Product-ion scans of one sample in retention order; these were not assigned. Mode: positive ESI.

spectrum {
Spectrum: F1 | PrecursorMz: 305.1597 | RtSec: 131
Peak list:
94.0419[63]
122.0349[60]
137.0586[677]
138.0596[74]
152.0615[52]
167.0643[62]
169.0661[60]
253.0850[52]
285.2781[142]
305.1556[999]
}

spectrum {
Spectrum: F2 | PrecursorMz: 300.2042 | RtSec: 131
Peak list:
122.0362[116]
137.0586[396]
153.0658[108]
153.1241[93]
211.0535[101]
239.2389[128]
257.2457[999]
258.2496[327]
275.2540[394]
276.2591[133]
}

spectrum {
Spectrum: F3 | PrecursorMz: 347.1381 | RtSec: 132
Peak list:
110.0364[143]
125.0597[82]
139.0353[177]
153.0533[187]
154.0605[85]
155.0314[90]
185.0803[999]
186.0839[112]
214.1232[63]
218.0922[61]
}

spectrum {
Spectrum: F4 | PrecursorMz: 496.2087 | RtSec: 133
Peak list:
133.0475[190]
137.0584[109]
153.0525[117]
154.0614[131]
185.0794[999]
209.0779[145]
281.0971[128]
299.1129[140]
318.1260[114]
347.1310[126]
}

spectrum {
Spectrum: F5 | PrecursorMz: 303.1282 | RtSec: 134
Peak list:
94.0414[119]
122.0341[179]
133.0246[81]
137.0591[999]
153.0646[81]
185.0845[98]
201.1781[95]
206.1489[88]
241.1180[102]
285.2769[368]
}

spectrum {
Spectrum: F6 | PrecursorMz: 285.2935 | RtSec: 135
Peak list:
95.0831[359]
103.0738[841]
111.0780[298]
135.1139[587]
139.1094[359]
149.1336[394]
187.1672[289]
209.1908[307]
283.1133[315]
283.1498[999]
}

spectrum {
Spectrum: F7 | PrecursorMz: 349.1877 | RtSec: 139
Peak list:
95.0522[434]
102.0578[471]
143.1150[490]
157.0430[434]
185.0804[999]
205.0571[490]
213.0800[471]
255.0814[471]
295.1878[452]
331.1764[471]
}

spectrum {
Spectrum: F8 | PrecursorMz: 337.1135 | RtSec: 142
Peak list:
164.1145[884]
177.1122[846]
197.0858[999]
215.1224[846]
239.0646[922]
295.0455[846]
303.2292[922]
314.2715[922]
317.2178[961]
323.0016[846]
}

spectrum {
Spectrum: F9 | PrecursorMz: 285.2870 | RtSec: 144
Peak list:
95.0845[289]
103.0744[591]
117.0905[508]
125.0959[390]
139.1102[591]
149.1319[298]
153.1271[245]
187.1676[311]
201.1823[333]
283.1502[999]
}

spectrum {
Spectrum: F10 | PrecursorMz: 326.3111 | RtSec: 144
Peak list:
103.0758[68]
109.1018[83]
123.1189[161]
163.1469[61]
173.1483[74]
267.2640[201]
285.2776[999]
286.2805[277]
287.2780[68]
303.2832[191]
}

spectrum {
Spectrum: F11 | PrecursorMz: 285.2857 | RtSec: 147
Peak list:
103.0748[400]
107.0852[248]
109.1013[394]
111.1158[230]
131.1054[218]
153.1229[333]
163.1470[230]
247.2465[230]
283.1129[436]
283.1527[999]
}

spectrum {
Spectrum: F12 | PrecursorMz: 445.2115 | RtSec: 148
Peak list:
107.0811[94]
110.0663[94]
147.0842[143]
175.0764[106]
187.1094[189]
202.0787[98]
247.1301[354]
265.1421[999]
266.1461[238]
268.0776[106]
}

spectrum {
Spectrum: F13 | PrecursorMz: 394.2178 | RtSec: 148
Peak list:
105.0541[478]
120.0813[624]
121.0309[458]
145.0552[458]
149.0227[999]
168.0344[458]
201.1218[478]
219.0622[520]
224.0902[936]
239.1228[500]
}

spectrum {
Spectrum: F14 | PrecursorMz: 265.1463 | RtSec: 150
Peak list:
95.0840[293]
109.1020[287]
123.1148[260]
175.0746[280]
187.1106[320]
193.0846[393]
208.1032[266]
221.1129[266]
247.1326[287]
249.1111[999]
}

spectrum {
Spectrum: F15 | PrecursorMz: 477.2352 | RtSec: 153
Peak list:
107.0455[54]
133.0461[72]
133.0853[79]
267.1181[55]
278.1011[54]
315.1219[64]
325.1165[52]
459.2741[209]
460.2806[57]
477.2296[999]
}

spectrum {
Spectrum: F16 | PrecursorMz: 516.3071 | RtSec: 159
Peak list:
151.0405[98]
177.1113[90]
181.0470[141]
283.1770[90]
305.1603[96]
499.2738[999]
500.2808[260]
501.2733[130]
503.2993[144]
516.3079[268]
}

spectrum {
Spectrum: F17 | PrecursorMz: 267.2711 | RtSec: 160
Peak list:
115.0534[114]
161.0557[111]
173.0562[134]
207.0997[103]
209.1158[103]
217.0887[114]
219.0987[134]
249.1102[999]
250.1160[225]
265.1390[254]
}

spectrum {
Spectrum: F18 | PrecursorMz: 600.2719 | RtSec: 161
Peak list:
129.0692[125]
204.0839[102]
231.0965[102]
249.1118[999]
250.1173[108]
251.1219[99]
267.1222[370]
354.1594[79]
426.1548[82]
587.3066[93]
}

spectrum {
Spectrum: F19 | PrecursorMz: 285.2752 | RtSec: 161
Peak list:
117.0893[141]
131.1045[97]
135.1186[155]
139.1087[137]
173.1498[195]
201.0776[94]
243.2265[97]
248.2407[130]
283.1501[249]
285.2776[999]
}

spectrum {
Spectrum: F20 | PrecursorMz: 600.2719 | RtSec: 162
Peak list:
159.0783[54]
187.0754[71]
204.0796[110]
231.1002[66]
233.1086[69]
249.1109[999]
250.1139[99]
251.1221[75]
267.1217[587]
268.1245[81]
}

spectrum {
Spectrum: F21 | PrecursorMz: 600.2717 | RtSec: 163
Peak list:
151.0373[87]
161.0934[105]
187.0741[110]
193.0476[85]
219.1005[87]
249.1099[999]
250.1149[370]
251.1281[117]
267.1209[470]
587.3297[115]
}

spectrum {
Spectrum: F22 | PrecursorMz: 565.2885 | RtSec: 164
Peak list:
177.1093[34]
219.0682[25]
337.0998[18]
405.1493[18]
503.2831[19]
545.3108[18]
547.3318[126]
548.3345[35]
563.1335[61]
565.2825[999]
}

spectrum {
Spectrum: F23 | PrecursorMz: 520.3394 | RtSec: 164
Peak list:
91.0575[92]
133.0843[253]
177.1135[135]
219.0970[299]
237.1143[125]
265.1602[115]
337.1002[151]
503.3036[999]
504.3108[148]
520.3322[657]
}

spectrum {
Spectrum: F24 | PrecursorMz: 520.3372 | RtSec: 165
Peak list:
133.0852[243]
177.1105[297]
189.0878[190]
219.1003[218]
221.1341[117]
239.1458[105]
265.1642[94]
503.3032[999]
504.3069[468]
505.3109[199]
}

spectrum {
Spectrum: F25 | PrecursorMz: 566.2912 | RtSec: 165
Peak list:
133.0869[113]
177.1125[92]
485.2928[89]
503.3014[153]
504.3130[89]
513.5884[89]
547.3290[269]
548.3339[211]
564.3556[344]
566.2859[999]
}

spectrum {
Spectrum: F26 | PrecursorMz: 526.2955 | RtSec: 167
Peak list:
181.0459[250]
237.1103[120]
267.1555[208]
279.1499[143]
281.1326[180]
283.1457[287]
288.0692[116]
486.4452[148]
511.7426[125]
526.2908[999]
}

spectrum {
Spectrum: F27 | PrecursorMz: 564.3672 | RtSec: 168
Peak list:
111.0404[145]
166.0251[140]
177.1080[226]
265.1638[172]
267.1565[193]
309.1880[161]
365.1374[156]
545.3055[156]
547.3317[999]
548.3279[236]
}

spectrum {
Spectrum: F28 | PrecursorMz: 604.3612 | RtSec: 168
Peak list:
111.0439[143]
125.0563[137]
133.0851[210]
167.0666[180]
309.1909[146]
365.1382[216]
587.3240[935]
588.3322[228]
591.3586[387]
604.3522[999]
}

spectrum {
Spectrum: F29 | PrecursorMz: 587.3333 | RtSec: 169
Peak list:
133.0840[295]
177.1135[177]
221.1378[180]
261.1381[177]
265.1564[123]
305.1573[203]
349.1833[224]
393.2071[185]
585.2969[120]
587.3257[999]
}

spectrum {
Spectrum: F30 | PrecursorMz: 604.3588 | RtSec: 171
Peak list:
111.0426[155]
133.0823[131]
285.1209[124]
309.1852[121]
543.3058[158]
587.3256[999]
588.3271[565]
590.3337[141]
591.3574[303]
604.3535[696]
}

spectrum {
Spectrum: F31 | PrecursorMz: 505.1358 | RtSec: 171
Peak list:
129.1009[52]
133.0996[90]
174.0720[61]
185.1172[90]
209.1538[116]
211.1710[83]
316.1458[59]
474.2710[57]
503.1232[59]
505.1311[999]
}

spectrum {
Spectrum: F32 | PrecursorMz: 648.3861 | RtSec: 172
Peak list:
125.0601[71]
137.0601[83]
181.0578[71]
267.1550[74]
421.1028[68]
613.6924[86]
631.3494[397]
632.3583[117]
635.3846[163]
648.3770[999]
}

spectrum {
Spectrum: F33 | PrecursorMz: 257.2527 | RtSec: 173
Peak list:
109.0997[390]
111.0803[390]
117.0886[999]
125.0978[905]
146.1324[421]
163.1498[624]
201.1832[577]
205.1769[390]
241.1039[656]
255.0975[390]
}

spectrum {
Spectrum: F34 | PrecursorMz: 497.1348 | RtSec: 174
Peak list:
140.0492[80]
153.0528[100]
155.0702[71]
171.0656[128]
181.0488[999]
182.0517[175]
199.0561[182]
325.0906[169]
337.1023[125]
343.1016[184]
}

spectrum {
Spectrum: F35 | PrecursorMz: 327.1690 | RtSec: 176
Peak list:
137.0589[150]
163.1317[871]
164.1333[222]
267.2664[481]
285.2763[999]
286.2789[150]
303.2870[250]
304.2863[115]
311.1247[125]
325.1941[131]
}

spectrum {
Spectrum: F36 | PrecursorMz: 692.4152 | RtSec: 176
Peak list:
99.0435[194]
177.1120[239]
221.1372[194]
249.8910[150]
265.1605[216]
437.2292[150]
648.5715[155]
675.3783[999]
676.3812[244]
679.4039[277]
}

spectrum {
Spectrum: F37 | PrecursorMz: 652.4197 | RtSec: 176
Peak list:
110.0725[86]
133.0848[137]
151.0396[110]
181.0478[113]
285.1322[110]
309.1869[89]
635.3843[433]
636.3818[134]
637.3928[100]
652.4116[999]
}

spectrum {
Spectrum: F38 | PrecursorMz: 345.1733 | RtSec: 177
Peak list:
103.0527[53]
122.0355[67]
133.0647[72]
137.0592[325]
151.0736[48]
163.0740[311]
164.0789[41]
185.1137[999]
186.1161[66]
295.1291[63]
}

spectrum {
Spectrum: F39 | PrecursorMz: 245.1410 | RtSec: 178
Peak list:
125.0950[650]
126.0974[260]
135.0785[268]
171.1003[820]
172.0997[252]
185.1117[276]
189.1128[999]
198.1843[276]
207.1493[276]
227.1233[885]
}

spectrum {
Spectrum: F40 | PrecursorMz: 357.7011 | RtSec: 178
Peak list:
133.0854[298]
163.0746[178]
208.0940[193]
338.1918[645]
338.6929[231]
346.7090[353]
349.1830[999]
349.6853[803]
350.1847[234]
351.2024[324]
}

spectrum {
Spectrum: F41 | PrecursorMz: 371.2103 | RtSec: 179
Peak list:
133.1016[250]
137.0945[275]
185.1157[186]
191.1400[663]
209.1527[999]
210.1552[340]
360.2064[285]
362.2227[375]
362.7228[199]
369.2243[234]
}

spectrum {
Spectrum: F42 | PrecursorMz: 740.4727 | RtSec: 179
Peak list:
105.0724[115]
393.2144[123]
719.4025[312]
720.3982[164]
723.4395[399]
724.4334[169]
736.4300[312]
737.4357[448]
738.4343[489]
740.4636[999]
}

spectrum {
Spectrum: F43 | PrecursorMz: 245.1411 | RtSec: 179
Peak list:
103.0807[124]
125.0951[999]
130.0649[119]
143.1035[375]
171.0995[717]
178.1296[119]
189.1103[435]
198.1858[196]
207.1380[183]
227.1280[401]
}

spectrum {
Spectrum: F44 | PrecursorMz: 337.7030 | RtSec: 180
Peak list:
133.0853[138]
133.1050[132]
177.1122[132]
188.1057[149]
254.1363[234]
277.0911[193]
318.1943[202]
318.6935[188]
329.1852[999]
329.6868[182]
}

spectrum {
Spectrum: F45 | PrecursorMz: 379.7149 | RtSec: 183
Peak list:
133.0857[204]
248.1389[364]
360.2064[413]
360.7056[138]
368.7178[230]
369.2193[123]
371.1961[999]
371.6984[364]
373.2126[179]
379.7104[206]
}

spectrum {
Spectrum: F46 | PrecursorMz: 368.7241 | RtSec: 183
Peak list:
133.0873[177]
209.1524[228]
218.1277[192]
236.1405[245]
263.1447[213]
285.1599[151]
360.2049[999]
360.7055[358]
362.2224[429]
367.2083[343]
}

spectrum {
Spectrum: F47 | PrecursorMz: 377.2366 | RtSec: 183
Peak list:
133.0846[260]
177.0888[179]
248.1371[396]
360.2054[558]
360.7065[211]
368.7197[465]
369.2157[233]
370.7364[189]
371.1968[999]
371.6952[504]
}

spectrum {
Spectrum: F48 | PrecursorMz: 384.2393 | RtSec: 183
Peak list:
133.0849[297]
177.1119[184]
199.1232[425]
221.1405[161]
243.1495[274]
285.1601[181]
349.1841[152]
373.2202[202]
382.1875[999]
382.6884[648]
}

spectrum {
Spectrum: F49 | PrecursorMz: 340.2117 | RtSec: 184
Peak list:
124.0846[290]
133.0854[999]
155.0972[423]
163.0744[370]
177.1113[939]
199.1240[556]
221.1365[887]
243.1518[217]
265.1639[189]
338.1009[224]
}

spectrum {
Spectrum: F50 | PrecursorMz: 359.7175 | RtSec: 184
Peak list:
133.0846[245]
163.0735[228]
199.1231[181]
210.1152[180]
221.1365[232]
340.2065[581]
340.7096[161]
348.7236[290]
351.1982[999]
351.6997[341]
}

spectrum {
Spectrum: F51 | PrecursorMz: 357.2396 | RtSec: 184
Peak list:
163.0756[211]
199.1219[126]
265.1595[156]
340.2082[746]
340.7082[333]
348.7216[363]
349.2228[241]
350.2249[172]
351.1995[999]
351.7015[278]
}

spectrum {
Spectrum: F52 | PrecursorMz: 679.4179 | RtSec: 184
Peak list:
133.0839[280]
175.0958[97]
177.1111[252]
221.1399[143]
265.1659[130]
353.2148[97]
365.1367[115]
441.2639[94]
485.2927[97]
679.4097[999]
}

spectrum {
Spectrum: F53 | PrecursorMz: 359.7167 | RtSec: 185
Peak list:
133.0833[329]
163.0732[368]
164.0779[192]
210.1149[196]
232.1295[208]
340.2072[227]
340.7056[227]
348.7208[353]
351.1971[999]
351.7026[576]
}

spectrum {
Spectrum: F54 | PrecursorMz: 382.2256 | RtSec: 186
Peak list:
133.0855[474]
177.1104[856]
219.1233[701]
221.1348[610]
241.1354[603]
263.1487[623]
265.1601[486]
285.1605[389]
373.2108[999]
373.7136[486]
}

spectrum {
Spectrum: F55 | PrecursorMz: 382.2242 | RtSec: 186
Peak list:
133.0858[999]
177.1092[522]
219.1223[349]
221.1363[244]
239.1446[273]
241.1364[434]
263.1473[687]
285.1588[446]
307.1747[346]
373.2119[642]
}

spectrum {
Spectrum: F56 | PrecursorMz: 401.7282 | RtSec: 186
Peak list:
133.0865[124]
382.2193[296]
382.7179[152]
390.7310[192]
391.2309[140]
392.7486[102]
393.2094[999]
393.7113[302]
394.2123[127]
395.2224[108]
}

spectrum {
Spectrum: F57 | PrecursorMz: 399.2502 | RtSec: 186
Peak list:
133.0848[95]
331.1726[75]
382.2180[359]
382.7212[133]
383.2218[74]
384.2328[75]
390.7316[445]
391.2311[278]
393.2087[999]
393.7112[303]
}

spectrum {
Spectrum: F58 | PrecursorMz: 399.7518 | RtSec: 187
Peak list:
375.1960[88]
382.2185[460]
382.7205[246]
384.2343[91]
390.7316[547]
391.2327[199]
391.7319[79]
392.7478[142]
393.2090[999]
393.7109[200]
}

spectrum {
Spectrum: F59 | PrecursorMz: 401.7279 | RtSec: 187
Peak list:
133.0842[348]
382.2183[297]
382.7183[198]
384.2368[292]
390.7334[212]
392.7496[226]
393.2101[999]
393.7080[437]
395.2248[293]
401.7231[304]
}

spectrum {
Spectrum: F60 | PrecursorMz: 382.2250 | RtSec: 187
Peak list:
133.0845[500]
177.1105[313]
197.1100[200]
219.1213[214]
221.1380[209]
241.1354[186]
285.1577[183]
362.2222[148]
373.2142[999]
373.7141[461]
}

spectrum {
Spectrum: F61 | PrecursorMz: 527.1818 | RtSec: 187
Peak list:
125.0600[131]
133.1003[67]
153.0556[194]
181.0488[999]
182.0529[291]
185.0803[273]
199.0594[129]
325.0903[189]
343.1005[246]
524.2826[79]
}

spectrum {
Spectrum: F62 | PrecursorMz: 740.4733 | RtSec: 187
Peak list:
133.0835[29]
177.1116[74]
221.1391[29]
265.1589[30]
307.1520[27]
721.4004[28]
723.4360[234]
724.4365[88]
725.4509[36]
740.4636[999]
}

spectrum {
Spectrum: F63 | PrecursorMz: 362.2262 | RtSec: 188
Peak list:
124.0795[190]
133.0844[999]
134.0874[171]
155.0985[316]
177.1105[844]
199.1249[430]
221.1370[661]
243.1507[468]
265.1635[348]
327.2177[221]
}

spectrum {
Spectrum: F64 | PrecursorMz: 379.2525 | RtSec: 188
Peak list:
133.0851[164]
177.1121[119]
210.1142[117]
362.2207[536]
362.7204[166]
370.7342[534]
371.2341[197]
371.7354[113]
373.2118[999]
373.7131[280]
}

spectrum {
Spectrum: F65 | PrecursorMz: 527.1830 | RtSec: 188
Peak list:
125.0588[95]
153.0531[79]
181.0484[999]
182.0496[79]
185.0796[226]
199.0582[188]
283.1495[86]
325.0919[172]
343.1015[312]
344.1043[84]
}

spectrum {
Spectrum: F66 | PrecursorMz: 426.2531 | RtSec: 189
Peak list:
133.0856[420]
241.1295[198]
415.2227[999]
415.7239[758]
416.2239[319]
416.7211[272]
417.2388[455]
417.7441[424]
418.2419[206]
423.7343[432]
}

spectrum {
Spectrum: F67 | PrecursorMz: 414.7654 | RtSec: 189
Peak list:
133.0848[395]
188.0984[268]
309.1858[213]
391.1926[229]
404.2311[999]
404.7319[624]
405.2378[379]
412.7465[442]
413.2495[249]
414.7621[359]
}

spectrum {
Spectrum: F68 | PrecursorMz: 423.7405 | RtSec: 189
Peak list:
177.1117[118]
404.2334[234]
412.7456[390]
413.2458[248]
414.7601[119]
415.2226[999]
415.7233[307]
416.2265[164]
421.7597[130]
423.7353[246]
}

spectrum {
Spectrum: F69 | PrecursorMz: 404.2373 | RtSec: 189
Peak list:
133.0851[417]
177.1120[196]
241.1337[211]
263.1461[340]
285.1576[176]
307.1740[154]
307.6786[142]
395.2267[239]
395.7278[124]
404.2326[999]
}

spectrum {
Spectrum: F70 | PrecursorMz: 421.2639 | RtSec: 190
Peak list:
99.0401[73]
133.0853[136]
177.1104[76]
404.2302[488]
404.7345[171]
405.2337[103]
412.7439[970]
413.2475[431]
415.2225[999]
415.7245[419]
}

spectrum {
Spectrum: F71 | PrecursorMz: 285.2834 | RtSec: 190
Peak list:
97.1003[646]
125.0946[784]
131.1055[538]
145.1223[676]
149.1317[630]
150.1346[938]
184.1706[968]
191.1023[784]
249.1876[554]
283.1525[999]
}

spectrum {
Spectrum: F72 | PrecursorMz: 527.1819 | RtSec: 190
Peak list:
125.0610[143]
138.0288[151]
153.0538[261]
155.0652[108]
177.1122[137]
181.0486[999]
185.0798[372]
199.0579[164]
225.0764[118]
343.1020[342]
}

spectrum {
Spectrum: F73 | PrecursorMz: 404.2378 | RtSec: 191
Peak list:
133.0858[406]
199.1248[182]
221.1346[280]
241.1328[153]
384.2346[166]
392.7491[157]
393.2096[150]
393.7542[153]
395.2260[999]
395.7265[399]
}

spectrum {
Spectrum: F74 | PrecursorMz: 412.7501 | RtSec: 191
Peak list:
99.0436[105]
133.0842[139]
261.1301[110]
315.6914[103]
403.2079[110]
404.2310[999]
404.7330[321]
405.2297[108]
406.2442[142]
411.1946[163]
}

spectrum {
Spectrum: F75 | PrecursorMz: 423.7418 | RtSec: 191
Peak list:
133.0846[164]
307.1729[197]
404.2300[278]
412.7416[202]
413.2380[243]
415.2234[999]
415.7249[539]
416.2233[170]
417.2368[357]
417.7422[159]
}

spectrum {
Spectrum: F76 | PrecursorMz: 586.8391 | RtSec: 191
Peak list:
133.0834[115]
575.8395[367]
576.3430[284]
576.8372[168]
578.3173[352]
578.8215[254]
579.3221[213]
584.3543[467]
584.8593[219]
586.8324[999]
}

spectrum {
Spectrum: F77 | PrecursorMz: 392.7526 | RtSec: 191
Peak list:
133.0837[351]
177.1085[141]
210.1161[119]
221.1369[188]
232.1246[110]
243.1514[200]
340.2067[113]
384.2344[999]
384.7380[443]
392.7475[308]
}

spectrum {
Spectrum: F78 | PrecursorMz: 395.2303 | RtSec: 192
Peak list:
133.0843[870]
166.0891[272]
177.1097[338]
188.1000[312]
221.1374[357]
232.1256[259]
384.2351[899]
384.7336[502]
392.7464[441]
395.2259[999]
}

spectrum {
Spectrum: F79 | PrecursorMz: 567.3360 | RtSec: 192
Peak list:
177.1072[423]
181.0456[231]
343.1056[231]
523.3027[256]
556.3033[679]
556.8065[660]
564.2859[519]
564.8165[935]
565.3249[999]
565.8195[519]
}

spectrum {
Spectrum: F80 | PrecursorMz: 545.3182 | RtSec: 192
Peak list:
133.0839[420]
181.0487[488]
325.0922[287]
337.1004[789]
534.2916[999]
534.7967[661]
535.3058[374]
542.8048[762]
543.3062[872]
543.8154[347]
}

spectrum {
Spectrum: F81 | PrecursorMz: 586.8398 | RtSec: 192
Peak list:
133.0857[333]
567.3240[319]
575.8425[580]
576.3448[609]
576.8453[405]
578.3192[733]
578.8265[557]
579.3161[319]
584.3534[999]
584.8528[504]
}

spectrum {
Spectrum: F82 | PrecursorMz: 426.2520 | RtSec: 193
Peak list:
133.0856[999]
177.1099[444]
219.1189[373]
232.1285[182]
241.1357[442]
263.1482[537]
285.1590[415]
307.1717[221]
417.2368[435]
417.7362[239]
}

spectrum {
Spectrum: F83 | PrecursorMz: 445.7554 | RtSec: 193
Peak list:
233.0772[417]
234.0805[194]
426.2467[164]
434.7579[388]
435.2601[242]
435.7634[136]
436.7707[123]
437.2346[999]
437.7349[511]
443.7728[148]
}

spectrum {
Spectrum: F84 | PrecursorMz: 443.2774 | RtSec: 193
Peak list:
133.0865[99]
233.0775[999]
234.0821[158]
426.2421[300]
426.7448[95]
434.7583[872]
435.2591[392]
435.7572[111]
437.2360[814]
437.7382[255]
}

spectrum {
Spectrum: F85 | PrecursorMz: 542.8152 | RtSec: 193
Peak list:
181.0491[435]
343.1013[265]
523.3051[216]
523.8068[333]
531.8171[407]
532.3151[234]
534.2919[848]
534.7952[475]
540.3250[336]
542.8090[999]
}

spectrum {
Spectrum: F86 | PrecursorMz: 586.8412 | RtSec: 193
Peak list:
393.2082[156]
545.3106[276]
575.8422[622]
576.3469[310]
578.3187[570]
578.8204[395]
579.3234[184]
584.3540[420]
584.8541[512]
586.8345[999]
}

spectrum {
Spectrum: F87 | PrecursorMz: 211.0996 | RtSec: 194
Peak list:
105.0333[430]
106.0373[37]
123.0466[78]
137.1306[27]
149.0589[999]
149.0874[27]
149.1690[27]
150.0616[176]
177.0883[28]
191.1060[33]
}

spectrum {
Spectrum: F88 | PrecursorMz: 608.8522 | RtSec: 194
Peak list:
133.0851[237]
437.2338[210]
597.8579[407]
598.3585[185]
598.8593[333]
600.3325[475]
600.8345[373]
606.3655[715]
606.8732[684]
608.8450[999]
}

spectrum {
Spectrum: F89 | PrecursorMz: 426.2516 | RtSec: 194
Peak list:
133.0846[395]
188.1022[139]
199.1263[202]
406.2487[162]
414.7572[236]
415.2579[254]
415.7282[146]
417.2391[999]
417.7398[474]
426.2479[451]
}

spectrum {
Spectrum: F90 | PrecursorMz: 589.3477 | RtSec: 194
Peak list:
133.0842[310]
261.1295[141]
437.2311[122]
564.3069[133]
578.3177[454]
578.8240[401]
586.3027[144]
586.8345[913]
587.3307[999]
587.8373[230]
}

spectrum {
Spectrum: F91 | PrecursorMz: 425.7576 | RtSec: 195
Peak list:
124.0814[178]
177.1116[352]
221.1387[209]
406.7443[181]
414.7628[564]
415.2215[184]
415.2613[482]
415.7646[181]
417.2398[999]
417.7359[380]
}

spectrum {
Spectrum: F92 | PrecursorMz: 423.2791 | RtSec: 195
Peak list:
232.1231[188]
406.2515[450]
412.7345[200]
414.7619[999]
415.2301[219]
415.2590[642]
417.2406[991]
417.7374[580]
418.2423[204]
423.2730[423]
}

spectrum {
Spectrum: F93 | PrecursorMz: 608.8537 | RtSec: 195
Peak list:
133.0849[112]
481.2667[97]
589.3408[228]
597.8521[224]
598.3591[247]
600.3318[265]
600.8329[218]
606.3654[442]
606.8701[237]
608.8463[999]
}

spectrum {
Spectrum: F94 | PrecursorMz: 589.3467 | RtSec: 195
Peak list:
133.0846[126]
177.1097[92]
437.2283[105]
578.3185[373]
578.8212[156]
586.3007[186]
586.8289[323]
587.3334[452]
587.8361[145]
589.3390[999]
}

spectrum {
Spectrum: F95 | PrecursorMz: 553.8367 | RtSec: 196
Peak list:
133.0856[384]
177.1129[113]
217.1020[110]
311.1809[124]
369.7104[113]
437.2293[146]
438.2318[110]
512.2719[102]
545.3171[391]
553.8312[999]
}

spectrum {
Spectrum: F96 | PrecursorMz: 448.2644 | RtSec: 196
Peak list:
133.0842[439]
177.1111[517]
219.1201[230]
241.1337[233]
263.1471[257]
265.1640[179]
285.1618[260]
307.1782[129]
439.7478[124]
448.2586[999]
}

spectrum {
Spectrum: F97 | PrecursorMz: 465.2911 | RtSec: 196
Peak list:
133.0841[169]
233.0743[103]
448.2560[158]
448.7610[179]
456.7712[999]
457.2729[524]
458.7873[230]
459.2495[808]
459.7506[241]
465.2862[475]
}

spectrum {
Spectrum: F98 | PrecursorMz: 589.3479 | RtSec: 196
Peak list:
133.0872[245]
305.1582[210]
477.2282[237]
578.3206[581]
578.8197[331]
579.3224[396]
586.3041[374]
586.8323[961]
587.3338[999]
587.8362[436]
}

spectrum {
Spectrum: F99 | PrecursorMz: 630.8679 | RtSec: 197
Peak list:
133.0843[553]
177.1109[372]
349.1826[242]
437.2323[329]
619.8659[791]
620.3677[363]
622.3442[774]
622.8486[731]
628.3804[999]
628.8879[869]
}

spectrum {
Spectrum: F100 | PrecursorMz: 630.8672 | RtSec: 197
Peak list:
133.0851[159]
393.2119[80]
619.8682[127]
620.3744[137]
620.8712[78]
622.3472[196]
622.8483[154]
628.3812[438]
628.8824[388]
630.8600[999]
}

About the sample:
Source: Homo sapiens
Mass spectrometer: maXis
Preparation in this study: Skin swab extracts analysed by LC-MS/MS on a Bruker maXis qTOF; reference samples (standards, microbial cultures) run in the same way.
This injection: material: skin swab
Title: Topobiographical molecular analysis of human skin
